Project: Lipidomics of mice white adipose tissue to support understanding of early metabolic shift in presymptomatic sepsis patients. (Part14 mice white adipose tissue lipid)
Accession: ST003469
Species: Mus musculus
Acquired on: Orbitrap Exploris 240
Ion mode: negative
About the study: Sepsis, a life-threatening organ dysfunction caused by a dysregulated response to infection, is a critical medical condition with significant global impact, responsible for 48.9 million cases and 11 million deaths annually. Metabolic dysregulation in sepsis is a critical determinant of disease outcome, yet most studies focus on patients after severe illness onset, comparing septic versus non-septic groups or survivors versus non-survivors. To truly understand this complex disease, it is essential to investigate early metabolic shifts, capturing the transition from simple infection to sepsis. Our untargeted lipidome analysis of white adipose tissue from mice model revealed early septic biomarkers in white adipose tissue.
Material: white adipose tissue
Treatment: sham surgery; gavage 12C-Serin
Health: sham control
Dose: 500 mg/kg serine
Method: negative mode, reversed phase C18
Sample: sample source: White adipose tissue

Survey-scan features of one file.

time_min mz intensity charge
8.12 1021.197 7.0e6 1
8.12 239.060 5.2e6 -
8.13 223.028 3.1e6 -
8.13 202.079 1.9e6 1
8.14 941.205 3.3e6 1
8.14 968.223 1.6e6 1
8.14 977.230 9.4e5 1
8.14 297.047 8.4e5 1
8.21 764.523 1.1e6 1
8.24 833.189 1.7e6 -
8.25 932.105 4.9e6 1
8.25 922.077 4.8e6 1
8.25 903.152 2.8e6 1
8.25 896.184 1.5e6 1
8.25 789.144 1.1e6 1
8.26 743.139 1.4e7 1
8.26 871.163 2.8e6 1
8.26 869.165 2.6e6 -
8.26 870.166 2.3e6 -
8.26 834.189 1.6e6 1
8.27 797.604 5.3e6 1
8.27 947.181 4.0e6 1
8.32 714.508 2.7e6 1
8.39 746.513 8.8e5 1
8.58 740.523 2.3e6 1
9.03 774.325 1.1e6 1
9.10 722.513 1.2e6 1
9.60 961.212 1.3e6 1
9.62 972.106 2.5e6 1
9.62 970.108 2.0e6 1
9.62 962.077 1.1e6 1
9.62 980.134 9.9e5 1
9.62 960.079 8.1e5 1
9.62 996.096 7.9e5 1
9.63 804.575 8.6e5 1
9.63 1006.124 7.3e5 1
9.82 582.510 7.2e5 1
9.94 1046.015 7.0e5 1
9.95 1048.013 8.4e5 -
10.24 206.973 2.5e6 -
